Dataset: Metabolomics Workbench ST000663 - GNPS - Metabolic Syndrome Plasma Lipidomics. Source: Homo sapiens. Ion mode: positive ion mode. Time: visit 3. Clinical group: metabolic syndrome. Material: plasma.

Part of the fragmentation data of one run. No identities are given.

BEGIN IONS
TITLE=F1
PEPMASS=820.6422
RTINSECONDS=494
818.7740 34
817.7083 39
803.6680 15
802.6761 26
762.5878 89
761.6318 27
637.6307 21
186.0788 37
185.0746 25
184.0722 100
END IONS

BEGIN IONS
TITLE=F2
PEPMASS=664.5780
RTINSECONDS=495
664.5804 45
647.5552 18
646.6059 25
629.5475 100
628.6036 9
367.3171 20
365.3050 20
339.2836 21
337.2761 12
264.2685 6
END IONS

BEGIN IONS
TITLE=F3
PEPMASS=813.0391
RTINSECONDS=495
811.4765 8
809.7034 8
794.6629 8
650.6276 16
632.6301 30
631.6194 13
264.2729 9
185.0798 9
184.0730 100
124.9990 7
END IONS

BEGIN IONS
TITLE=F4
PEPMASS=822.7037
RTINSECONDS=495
822.7067 100
763.6361 41
763.6041 6
762.6450 2
639.6390 18
638.6398 2
184.0713 10
END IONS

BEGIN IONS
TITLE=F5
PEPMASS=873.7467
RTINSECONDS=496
873.7474 11
815.6967 100
184.0732 21
END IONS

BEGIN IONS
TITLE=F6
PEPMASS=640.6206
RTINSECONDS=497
640.6196 100
622.6078 52
605.5369 27
604.5995 6
341.2960 5
340.2921 5
300.2874 6
282.2777 5
264.2670 3
250.1791 3
END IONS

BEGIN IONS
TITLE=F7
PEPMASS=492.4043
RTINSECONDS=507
492.4007 36
475.3186 11
475.2902 9
419.2317 12
363.1833 21
363.1649 8
307.1059 15
251.0576 9
251.0405 8
102.1281 100
END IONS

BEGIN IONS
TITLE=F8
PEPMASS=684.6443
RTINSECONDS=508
684.6440 100
667.2581 4
666.6328 42
648.6327 18
467.4010 8
429.0871 10
368.3934 5
264.2655 5
177.1079 5
88.1151 6
END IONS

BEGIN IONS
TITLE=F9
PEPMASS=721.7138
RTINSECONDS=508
721.7177 47
661.5031 63
630.6114 19
622.6055 46
604.5954 100
586.5901 14
580.5406 41
321.2108 50
314.1418 14
264.2713 31
END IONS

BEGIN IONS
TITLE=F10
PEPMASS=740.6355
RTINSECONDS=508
740.6332 100
705.4001 4
604.5923 4
579.5352 7
551.5078 20
467.3932 6
467.3688 40
350.3356 25
282.2852 6
119.0339 4
END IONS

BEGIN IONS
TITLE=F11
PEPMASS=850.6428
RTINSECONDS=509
815.6811 20
730.4365 48
725.3266 38
604.6096 35
445.1186 30
371.1029 34
355.0672 100
281.0417 24
266.9951 23
184.0755 41
END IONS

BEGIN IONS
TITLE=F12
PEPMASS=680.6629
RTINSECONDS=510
680.6594 100
663.4490 38
607.3873 14
575.5020 8
551.3301 12
547.4666 6
495.2638 7
409.3310 6
383.3159 9
59.0633 17
END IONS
